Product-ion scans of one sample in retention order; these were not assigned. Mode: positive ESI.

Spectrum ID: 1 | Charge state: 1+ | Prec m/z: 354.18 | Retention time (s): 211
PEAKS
309.1822 ... 999
310.1853 ... 356
354.1753 ... 172
END

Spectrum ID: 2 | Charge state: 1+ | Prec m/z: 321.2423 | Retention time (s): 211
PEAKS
69.0705 ... 133
81.0703 ... 138
83.0860 ... 124
93.0702 ... 113
95.0860 ... 276
97.0652 ... 133
105.0701 ... 93
107.0857 ... 235
109.1015 ... 211
115.0755 ... 199
119.0858 ... 163
121.1012 ... 306
123.1172 ... 137
133.1014 ... 124
135.0805 ... 102
135.1168 ... 161
137.0961 ... 999
145.1015 ... 83
147.1171 ... 139
151.1115 ... 149
159.1170 ... 111
161.1323 ... 111
163.1115 ... 114
173.1326 ... 94
175.1483 ... 79
177.1270 ... 133
187.1479 ... 79
201.1639 ... 89
205.1586 ... 463
213.1639 ... 81
215.1788 ... 77
273.2216 ... 84
285.2202 ... 128
291.2318 ... 88
303.2308 ... 92
321.2427 ... 80
END

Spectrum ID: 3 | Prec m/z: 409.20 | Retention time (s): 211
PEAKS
63.9983 ... 33
65.9477 ... 74
79.0217 ... 999
95.0858 ... 37
109.1014 ... 35
285.1847 ... 903
286.1881 ... 50
END

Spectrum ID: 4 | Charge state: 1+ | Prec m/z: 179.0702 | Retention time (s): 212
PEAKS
105.0701 ... 56
133.0647 ... 439
151.0753 ... 74
161.0595 ... 999
162.0628 ... 50
179.0701 ... 292
END

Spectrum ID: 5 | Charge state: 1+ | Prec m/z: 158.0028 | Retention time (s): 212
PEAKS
55.9351 ... 201
72.9377 ... 31
74.9381 ... 47
78.9975 ... 206
90.9481 ... 40
97.0079 ... 300
106.9922 ... 999
107.9506 ... 39
115.9642 ... 127
117.9596 ... 50
125.0025 ... 989
128.9508 ... 238
135.9453 ... 124
146.9612 ... 59
153.9557 ... 33
END

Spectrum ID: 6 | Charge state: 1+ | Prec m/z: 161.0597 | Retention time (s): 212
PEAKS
79.0547 ... 43
104.0624 ... 36
105.0701 ... 776
115.0544 ... 66
133.0647 ... 999
134.0681 ... 43
143.0603 ... 37
161.0595 ... 396
END

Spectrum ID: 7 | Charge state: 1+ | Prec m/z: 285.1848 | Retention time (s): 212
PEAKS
81.0703 ... 47
93.0702 ... 36
95.0858 ... 51
105.0701 ... 59
107.0857 ... 46
109.1014 ... 32
119.0855 ... 105
121.1013 ... 25
131.0853 ... 42
133.1011 ... 44
143.0855 ... 35
145.1011 ... 55
147.1167 ... 44
155.0854 ... 35
157.1008 ... 40
159.1168 ... 53
161.1321 ... 33
169.1014 ... 46
171.1163 ... 63
173.1322 ... 101
183.1167 ... 62
193.1008 ... 24
195.1170 ... 34
197.1325 ... 45
199.1480 ... 98
211.1476 ... 32
213.1272 ... 25
223.1480 ... 30
225.0907 ... 37
225.1632 ... 87
229.1222 ... 28
239.1791 ... 55
249.1648 ... 41
253.0850 ... 61
267.1742 ... 111
285.1846 ... 999
END

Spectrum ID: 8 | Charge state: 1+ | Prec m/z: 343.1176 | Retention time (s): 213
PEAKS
123.0441 ... 999
131.0490 ... 212
135.0439 ... 176
161.0595 ... 132
175.0746 ... 37
195.0803 ... 62
203.0701 ... 51
221.0805 ... 47
223.0751 ... 52
231.0796 ... 41
249.0910 ... 52
251.0695 ... 41
279.0646 ... 111
283.0973 ... 51
311.0917 ... 57
END

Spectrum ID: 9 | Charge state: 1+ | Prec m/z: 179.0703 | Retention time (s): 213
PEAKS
105.0701 ... 76
133.0648 ... 498
134.0681 ... 82
151.0753 ... 76
161.0596 ... 999
162.0628 ... 200
179.0701 ... 254
END

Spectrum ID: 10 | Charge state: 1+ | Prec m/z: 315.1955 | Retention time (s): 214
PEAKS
157.1011 ... 42
171.1167 ... 430
175.1116 ... 33
185.1323 ... 187
187.1117 ... 37
195.1168 ... 58
199.1116 ... 32
213.1272 ... 383
253.1582 ... 63
255.1739 ... 74
269.1900 ... 38
297.1845 ... 999
298.1880 ... 101
END

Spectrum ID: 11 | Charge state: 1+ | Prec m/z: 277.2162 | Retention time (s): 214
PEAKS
55.0185 ... 168
55.0549 ... 276
57.0704 ... 133
67.0548 ... 522
69.0704 ... 372
71.0861 ... 281
79.0547 ... 523
81.0703 ... 633
83.0858 ... 221
91.0546 ... 235
93.0702 ... 999
95.0859 ... 464
97.0648 ... 124
99.0808 ... 158
105.0701 ... 249
107.0857 ... 752
109.1013 ... 346
111.0807 ... 239
119.0854 ... 261
121.1012 ... 396
123.1170 ... 116
133.1010 ... 345
135.1169 ... 529
147.1165 ... 235
149.1323 ... 309
151.1114 ... 164
161.1322 ... 217
163.1115 ... 151
165.1275 ... 159
179.0335 ... 612
193.0492 ... 204
195.0288 ... 167
209.0442 ... 123
221.0440 ... 115
259.2050 ... 125
277.2157 ... 678
END

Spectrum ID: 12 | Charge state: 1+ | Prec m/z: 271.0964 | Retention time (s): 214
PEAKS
67.0547 ... 185
91.0546 ... 190
93.0703 ... 50
95.0861 ... 84
109.1014 ... 201
119.0493 ... 224
121.0648 ... 72
137.0598 ... 115
141.0697 ... 115
149.0600 ... 82
153.0694 ... 175
155.0854 ... 234
159.1170 ... 41
165.0697 ... 850
166.0733 ... 45
173.1327 ... 41
181.0648 ... 187
183.0803 ... 775
187.1115 ... 289
187.1476 ... 168
193.0631 ... 241
196.0522 ... 84
207.0439 ... 91
210.0669 ... 41
211.0750 ... 999
212.0819 ... 201
221.0597 ... 112
225.0904 ... 43
225.1641 ... 41
228.0782 ... 110
239.0704 ... 216
241.0859 ... 43
242.0928 ... 112
243.0996 ... 63
243.2100 ... 45
271.0948 ... 190
END

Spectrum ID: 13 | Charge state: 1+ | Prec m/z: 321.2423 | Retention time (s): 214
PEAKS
69.0704 ... 328
81.0703 ... 947
83.0861 ... 232
93.0702 ... 258
95.0858 ... 778
97.0651 ... 205
105.0700 ... 231
107.0858 ... 654
109.1014 ... 999
111.0805 ... 199
119.0856 ... 572
121.1013 ... 850
123.1169 ... 521
133.1011 ... 480
135.0803 ... 274
135.1167 ... 454
137.0961 ... 242
145.1010 ... 369
147.1166 ... 412
149.1325 ... 313
151.1117 ... 304
159.1169 ... 467
161.1323 ... 419
163.1482 ... 236
165.1271 ... 701
173.1320 ... 359
175.1483 ... 376
177.1275 ... 258
187.1481 ... 365
193.1587 ... 208
201.1636 ... 203
205.1587 ... 262
233.1897 ... 390
273.2214 ... 264
303.2314 ... 258
321.2415 ... 686
END

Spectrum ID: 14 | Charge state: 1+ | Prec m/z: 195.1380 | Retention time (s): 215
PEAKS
55.0549 ... 144
55.9351 ... 143
61.0113 ... 253
67.0548 ... 490
69.0704 ... 204
79.0216 ... 129
79.0546 ... 296
81.0340 ... 224
81.0703 ... 999
83.0496 ... 220
90.9481 ... 316
91.0545 ... 370
93.0703 ... 672
95.0859 ... 465
97.0652 ... 140
105.9173 ... 154
107.0858 ... 444
117.0701 ... 198
118.9250 ... 509
121.0646 ... 144
121.1009 ... 145
131.0857 ... 175
133.1011 ... 418
135.0443 ... 156
135.0805 ... 204
135.1168 ... 720
136.9353 ... 226
149.1324 ... 266
151.9591 ... 154
157.0106 ... 147
159.1165 ... 326
166.9951 ... 513
177.0909 ... 224
177.1270 ... 192
185.0053 ... 419
195.1367 ... 239
END

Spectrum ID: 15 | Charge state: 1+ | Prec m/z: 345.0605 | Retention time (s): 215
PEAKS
285.0390 ... 114
312.0258 ... 35
313.0339 ... 999
314.0392 ... 126
315.0128 ... 121
329.0289 ... 61
330.0366 ... 926
331.0400 ... 83
345.0601 ... 694
END

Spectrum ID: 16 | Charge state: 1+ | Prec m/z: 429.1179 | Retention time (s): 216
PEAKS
105.0700 ... 49
114.0918 ... 31
130.0415 ... 170
131.0493 ... 785
133.0649 ... 58
137.0599 ... 94
145.0647 ... 289
147.0436 ... 219
151.0751 ... 128
161.0596 ... 207
162.0675 ... 999
163.0394 ... 32
163.0741 ... 142
165.0905 ... 30
179.0700 ... 264
180.0771 ... 104
190.0256 ... 42
205.0494 ... 253
207.0282 ... 263
209.0447 ... 97
219.0289 ... 96
229.0493 ... 51
245.0445 ... 210
249.0540 ... 46
250.0623 ... 35
277.0500 ... 48
281.0804 ... 31
337.0706 ... 572
338.0745 ... 96
END

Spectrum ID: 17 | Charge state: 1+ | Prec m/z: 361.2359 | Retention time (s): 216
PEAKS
74.0604 ... 94
81.0703 ... 76
93.0703 ... 43
95.0859 ... 93
97.0651 ... 136
105.0702 ... 83
107.0857 ... 80
109.1013 ... 80
119.0855 ... 103
121.1012 ... 101
133.1014 ... 71
135.0806 ... 468
145.1011 ... 79
147.1169 ... 76
149.0958 ... 166
157.1005 ... 33
159.1174 ... 76
161.0964 ... 34
161.1327 ... 74
163.1116 ... 43
171.1167 ... 74
173.1320 ... 68
175.1120 ... 83
185.1323 ... 40
187.1479 ... 44
189.1274 ... 41
199.1475 ... 91
203.1428 ... 73
204.1510 ... 124
229.1588 ... 32
283.2051 ... 108
301.2162 ... 35
319.2273 ... 265
331.0459 ... 39
346.0669 ... 39
361.2348 ... 999
END

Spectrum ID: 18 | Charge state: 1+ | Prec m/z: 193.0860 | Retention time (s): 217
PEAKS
58.0656 ... 14
61.0112 ... 16
79.0545 ... 36
91.0545 ... 46
93.0702 ... 63
105.0702 ... 90
107.0494 ... 15
107.0857 ... 28
107.9600 ... 50
115.0543 ... 32
119.0857 ... 35
133.0284 ... 55
133.0648 ... 86
133.1012 ... 107
135.0439 ... 45
135.0800 ... 16
135.1167 ... 49
137.0596 ... 105
145.0645 ... 41
147.0800 ... 45
147.1166 ... 43
149.0589 ... 16
160.0518 ... 90
161.0595 ... 87
162.0674 ... 45
163.0388 ... 39
163.0743 ... 35
165.0545 ... 27
165.0909 ... 123
175.0752 ... 269
175.1119 ... 17
175.1485 ... 28
178.0257 ... 16
178.0621 ... 141
188.9240 ... 29
193.0858 ... 999
END

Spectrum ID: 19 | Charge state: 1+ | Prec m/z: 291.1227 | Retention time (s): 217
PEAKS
128.0620 ... 34
129.0699 ... 35
131.0856 ... 90
143.0851 ... 65
153.0698 ... 38
157.0643 ... 41
159.0803 ... 207
161.0958 ... 92
170.0725 ... 161
171.0803 ... 140
173.0594 ... 33
187.0753 ... 281
189.0909 ... 134
198.0676 ... 86
199.0750 ... 90
204.0783 ... 101
216.0780 ... 260
217.0841 ... 46
219.1012 ... 47
221.1171 ... 37
231.1013 ... 689
232.1052 ... 48
249.1118 ... 999
250.1156 ... 69
291.1226 ... 346
END

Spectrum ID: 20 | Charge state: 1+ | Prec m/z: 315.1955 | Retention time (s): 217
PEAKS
69.0704 ... 258
81.0704 ... 185
93.0702 ... 388
95.0859 ... 200
105.0701 ... 122
107.0858 ... 334
121.1011 ... 116
125.0597 ... 300
131.0852 ... 114
133.1012 ... 112
135.0800 ... 123
135.1169 ... 185
137.0959 ... 344
139.0751 ... 205
145.1015 ... 122
157.1009 ... 124
159.1168 ... 137
163.1115 ... 361
171.1166 ... 280
173.1323 ... 125
175.1115 ... 395
177.1272 ... 429
185.1323 ... 675
189.1272 ... 213
190.1348 ... 109
211.1472 ... 144
213.1273 ... 387
227.1796 ... 114
231.1379 ... 513
241.1948 ... 168
251.1791 ... 147
257.1530 ... 113
269.1897 ... 999
287.1997 ... 111
297.1845 ... 657
315.1952 ... 882
END

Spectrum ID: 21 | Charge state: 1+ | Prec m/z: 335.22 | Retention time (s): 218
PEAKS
81.0703 ... 31
93.0702 ... 71
95.0859 ... 86
105.0702 ... 53
107.0858 ... 106
109.1015 ... 68
111.0806 ... 90
119.0857 ... 33
121.1014 ... 186
123.1171 ... 60
135.0805 ... 999
135.1167 ... 75
136.0836 ... 32
137.0959 ... 58
149.0961 ... 142
153.0905 ... 126
157.1005 ... 32
159.1168 ... 55
161.0969 ... 39
199.1487 ... 31
201.1276 ... 33
215.1429 ... 59
239.1791 ... 31
255.1745 ... 45
257.1898 ... 256
275.2002 ... 70
281.1893 ... 83
299.1997 ... 207
317.2112 ... 177
335.2202 ... 64
END

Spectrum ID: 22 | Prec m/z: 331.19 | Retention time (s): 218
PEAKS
97.0650 ... 91
135.0803 ... 95
145.1011 ... 37
169.1012 ... 41
173.0957 ... 31
175.1118 ... 79
183.1171 ... 36
187.1116 ... 94
189.0903 ... 61
197.1322 ... 34
201.1274 ... 65
203.1066 ... 90
211.1481 ... 123
217.1223 ... 30
225.1639 ... 100
229.1219 ... 31
243.1743 ... 116
253.1583 ... 262
267.1747 ... 35
271.1689 ... 999
272.1725 ... 109
273.1483 ... 95
285.1846 ... 609
286.1878 ... 63
313.1801 ... 111
331.1874 ... 225
END

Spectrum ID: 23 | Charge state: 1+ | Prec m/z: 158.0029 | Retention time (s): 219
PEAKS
55.9351 ... 184
74.9381 ... 54
78.9975 ... 186
90.9481 ... 46
97.0079 ... 312
106.9922 ... 964
107.9506 ... 38
115.9642 ... 121
117.9596 ... 61
125.0026 ... 999
128.9508 ... 205
135.9453 ... 100
146.9611 ... 67
153.9557 ... 37
END

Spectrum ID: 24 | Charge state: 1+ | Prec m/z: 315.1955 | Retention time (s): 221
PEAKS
69.0703 ... 190
81.0703 ... 167
83.0496 ... 134
93.0700 ... 214
95.0858 ... 207
105.0700 ... 74
107.0856 ... 222
109.1011 ... 68
119.0854 ... 86
121.1010 ... 77
125.0598 ... 79
131.0854 ... 69
133.1012 ... 74
135.0804 ... 75
135.1167 ... 130
137.0961 ... 932
147.1170 ... 72
153.0182 ... 278
157.1012 ... 81
159.1166 ... 68
163.1116 ... 229
171.1168 ... 163
173.1332 ... 130
175.1116 ... 167
177.1270 ... 267
185.1326 ... 425
211.1477 ... 64
213.1271 ... 294
231.1386 ... 334
241.1951 ... 68
251.1793 ... 150
257.1529 ... 68
269.1898 ... 557
283.0965 ... 72
297.1845 ... 370
315.1950 ... 999
END

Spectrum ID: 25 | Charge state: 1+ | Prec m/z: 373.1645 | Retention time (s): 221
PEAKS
131.0491 ... 237
137.0597 ... 412
151.0753 ... 999
152.0779 ... 45
157.0645 ... 39
163.0748 ... 79
189.0909 ... 88
253.0850 ... 36
253.1215 ... 51
267.1007 ... 31
285.1115 ... 35
294.9540 ... 57
305.1173 ... 48
END

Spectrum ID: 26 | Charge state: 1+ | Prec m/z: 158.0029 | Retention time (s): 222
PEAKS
55.9351 ... 169
69.0704 ... 40
72.9377 ... 33
74.9380 ... 50
78.9975 ... 203
90.9481 ... 35
97.0079 ... 275
106.9922 ... 999
107.9507 ... 35
115.9643 ... 137
117.9597 ... 54
125.0026 ... 952
128.9508 ... 218
135.9453 ... 116
146.9612 ... 53
153.9559 ... 31
END

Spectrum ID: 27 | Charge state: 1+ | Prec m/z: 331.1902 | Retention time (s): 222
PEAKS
81.0702 ... 80
83.0861 ... 61
93.0703 ... 70
95.0858 ... 217
105.0701 ... 71
107.0858 ... 147
109.1013 ... 58
119.0858 ... 215
121.0648 ... 60
121.1013 ... 175
123.0804 ... 62
125.0964 ... 123
131.0854 ... 70
133.0648 ... 58
133.1013 ... 191
135.0807 ... 61
135.1168 ... 171
143.0852 ... 78
145.1012 ... 189
147.1170 ... 73
157.1009 ... 67
159.1169 ... 65
163.1120 ... 63
183.1170 ... 58
187.1121 ... 63
197.1324 ... 70
199.1475 ... 74
201.1277 ... 69
225.1278 ... 60
225.1636 ... 133
239.1785 ... 60
257.1893 ... 83
267.1742 ... 72
285.1844 ... 999
313.1791 ... 74
331.1880 ... 334
END

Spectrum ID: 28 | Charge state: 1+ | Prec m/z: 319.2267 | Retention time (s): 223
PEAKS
81.0704 ... 70
93.0702 ... 63
95.0859 ... 79
105.0703 ... 51
107.0858 ... 73
109.1014 ... 54
119.0857 ... 55
121.1014 ... 95
125.0962 ... 44
131.0854 ... 39
133.1007 ... 45
135.1169 ... 51
137.0961 ... 58
143.0853 ... 39
145.1012 ... 46
147.1167 ... 47
149.0960 ... 127
151.1117 ... 82
157.0107 ... 48
157.1011 ... 34
161.1324 ... 40
163.1115 ... 89
171.1167 ... 37
173.1321 ... 42
177.1273 ... 128
185.1324 ... 49
187.1473 ... 49
189.1270 ... 42
199.1474 ... 63
201.1270 ... 37
227.1424 ... 41
271.2052 ... 117
283.2045 ... 47
301.1054 ... 31
301.2155 ... 91
319.2264 ... 999
END

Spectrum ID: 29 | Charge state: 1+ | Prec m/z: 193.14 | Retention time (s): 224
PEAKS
72.0449 ... 38
100.0759 ... 77
119.0492 ... 999
120.0525 ... 147
193.1415 ... 99
END

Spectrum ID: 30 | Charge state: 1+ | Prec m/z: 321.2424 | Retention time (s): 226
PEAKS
81.0704 ... 65
93.0700 ... 58
95.0859 ... 87
105.0702 ... 53
107.0858 ... 136
109.1013 ... 62
119.0858 ... 83
121.1013 ... 160
123.1169 ... 73
133.1012 ... 52
135.0802 ... 32
135.1167 ... 183
137.0960 ... 163
147.1167 ... 168
151.1116 ... 999
152.1153 ... 52
165.1273 ... 82
177.1270 ... 31
201.1635 ... 33
227.1798 ... 37
255.2106 ... 31
273.2206 ... 47
303.2310 ... 31
321.2398 ... 74
END

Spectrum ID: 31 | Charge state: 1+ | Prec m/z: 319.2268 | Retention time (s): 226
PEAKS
64.0891 ... 28
64.0928 ... 38
81.0703 ... 66
93.0703 ... 59
95.0860 ... 76
105.0699 ... 33
107.0856 ... 69
109.1015 ... 58
119.0858 ... 37
121.1013 ... 101
125.0963 ... 40
131.0853 ... 34
133.1010 ... 70
135.1165 ... 40
137.0962 ... 59
143.0854 ... 28
145.1012 ... 43
147.1171 ... 45
149.0961 ... 87
151.1115 ... 100
157.1010 ... 38
159.1169 ... 44
163.1115 ... 88
173.1321 ... 37
175.1113 ... 35
177.1273 ... 142
185.1322 ... 45
187.1483 ... 43
199.1476 ... 61
201.1273 ... 39
217.1582 ... 29
227.1429 ... 34
271.2051 ... 104
283.2046 ... 41
301.2158 ... 102
319.2263 ... 999
END

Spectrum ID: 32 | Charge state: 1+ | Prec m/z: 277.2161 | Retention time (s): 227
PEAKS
61.0113 ... 44
69.0704 ... 47
79.0548 ... 33
81.0703 ... 72
83.0859 ... 40
93.0703 ... 110
95.0859 ... 75
105.0703 ... 75
107.0856 ... 72
109.1014 ... 191
119.0858 ... 69
121.1013 ... 796
122.1047 ... 32
123.1171 ... 131
131.0855 ... 64
133.1012 ... 30
135.1169 ... 39
137.0961 ... 337
145.1011 ... 91
151.1116 ... 999
152.1148 ... 51
157.1013 ... 39
171.1169 ... 38
175.1477 ... 32
201.1633 ... 87
241.1948 ... 48
258.1929 ... 53
259.2059 ... 113
277.2158 ... 150
END

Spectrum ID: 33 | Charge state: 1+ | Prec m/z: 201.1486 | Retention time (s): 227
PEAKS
57.0342 ... 267
57.0706 ... 999
67.0548 ... 74
89.0602 ... 130
103.0757 ... 51
109.1014 ... 120
127.1118 ... 203
145.1223 ... 103
201.1480 ... 145
END

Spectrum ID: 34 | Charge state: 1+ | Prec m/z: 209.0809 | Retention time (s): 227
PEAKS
56.9656 ... 34
117.9596 ... 36
121.0649 ... 33
131.0018 ... 50
139.0753 ... 56
149.0123 ... 69
149.0598 ... 45
163.0752 ... 432
181.0858 ... 246
185.9279 ... 39
186.9271 ... 34
191.0701 ... 999
192.0735 ... 75
203.9380 ... 81
209.0806 ... 335
END

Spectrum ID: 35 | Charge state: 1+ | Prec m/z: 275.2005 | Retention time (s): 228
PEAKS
81.0704 ... 47
93.0702 ... 69
95.0859 ... 72
105.0701 ... 144
107.0858 ... 31
119.0856 ... 38
121.1014 ... 32
125.0962 ... 53
131.0854 ... 22
133.1012 ... 38
135.0805 ... 38
145.1012 ... 24
147.1166 ... 30
149.0960 ... 31
151.1116 ... 34
157.1011 ... 32
159.0807 ... 24
159.1166 ... 47
163.1116 ... 28
165.1275 ... 52
173.1324 ... 126
175.1115 ... 26
177.1272 ... 63
183.1166 ... 33
187.1115 ... 22
189.1272 ... 40
199.1480 ... 75
201.1272 ... 95
215.1432 ... 30
215.1791 ... 39
229.1956 ... 23
239.1792 ... 30
257.1897 ... 653
258.1930 ... 53
275.2002 ... 999
END

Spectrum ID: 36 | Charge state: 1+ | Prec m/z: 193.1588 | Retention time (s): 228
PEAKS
58.0657 ... 31
69.0704 ... 59
71.0497 ... 150
79.0546 ... 56
81.0703 ... 158
83.0858 ... 34
91.0545 ... 59
93.0702 ... 187
95.0857 ... 167
105.0701 ... 326
107.0857 ... 645
107.9599 ... 82
109.1014 ... 91
111.0806 ... 215
119.0489 ... 151
119.0856 ... 304
121.1011 ... 104
123.0810 ... 102
123.1170 ... 64
133.0278 ... 52
133.0652 ... 116
133.1011 ... 414
135.0441 ... 97
135.1167 ... 999
137.0958 ... 206
147.1170 ... 76
151.1122 ... 31
161.0594 ... 69
175.1480 ... 654
178.0258 ... 54
193.1584 ... 644
END

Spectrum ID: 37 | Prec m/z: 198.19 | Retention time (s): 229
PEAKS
165.0545 ... 999
166.0578 ... 298
END

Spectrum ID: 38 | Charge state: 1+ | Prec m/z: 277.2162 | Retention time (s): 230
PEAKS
63.9808 ... 59
69.0704 ... 31
81.0702 ... 57
83.0860 ... 43
93.0702 ... 64
95.0858 ... 52
105.0700 ... 74
107.0857 ... 58
109.1014 ... 176
119.0856 ... 52
121.1013 ... 800
122.1046 ... 34
123.1169 ... 139
131.0853 ... 74
137.0959 ... 42
145.1011 ... 78
151.1116 ... 999
152.1149 ... 48
171.1165 ... 44
185.1323 ... 44
201.1634 ... 62
241.1944 ... 54
259.2054 ... 101
277.2152 ... 85
END

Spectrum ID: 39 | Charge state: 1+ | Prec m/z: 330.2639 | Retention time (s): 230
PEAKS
57.0705 ... 200
60.0451 ... 999
63.9007 ... 228
67.0548 ... 70
71.0861 ... 218
80.0501 ... 30
81.0704 ... 143
95.0859 ... 65
109.0650 ... 49
119.0857 ... 31
120.0810 ... 131
121.0650 ... 62
123.1168 ... 133
141.1273 ... 381
151.1119 ... 102
156.1019 ... 102
172.1331 ... 106
285.1846 ... 255
312.2528 ... 80
330.2632 ... 251
END

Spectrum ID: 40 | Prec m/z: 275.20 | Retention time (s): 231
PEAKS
67.0547 ... 51
69.0704 ... 57
79.0546 ... 63
81.0703 ... 159
83.0859 ... 55
91.0546 ... 112
93.0702 ... 150
95.0858 ... 125
97.1016 ... 27
105.0702 ... 280
107.0857 ... 87
109.1015 ... 72
119.0859 ... 201
121.1012 ... 81
125.0961 ... 52
131.0856 ... 82
133.1012 ... 259
135.0801 ... 30
135.1169 ... 55
145.1011 ... 107
147.1169 ... 217
149.0957 ... 75
157.1010 ... 32
159.0804 ... 25
159.1171 ... 99
163.1118 ... 49
173.1323 ... 135
177.1275 ... 79
189.1275 ... 62
199.1485 ... 61
201.1273 ... 74
215.1433 ... 26
215.1792 ... 29
239.1793 ... 32
257.1895 ... 574
275.2003 ... 999
END

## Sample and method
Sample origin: Euphorbiaceae
Mass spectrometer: Q-Exactive Plus
Preparation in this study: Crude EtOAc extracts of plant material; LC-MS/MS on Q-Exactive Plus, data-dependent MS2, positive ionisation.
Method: Q-Exactive Plus, ddMS2, positive mode
Extract: ethyl acetate
Material: plant crude extract
Setting: New Caledonia
Data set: New Caledonian Euphorbiaceae part2
MassIVE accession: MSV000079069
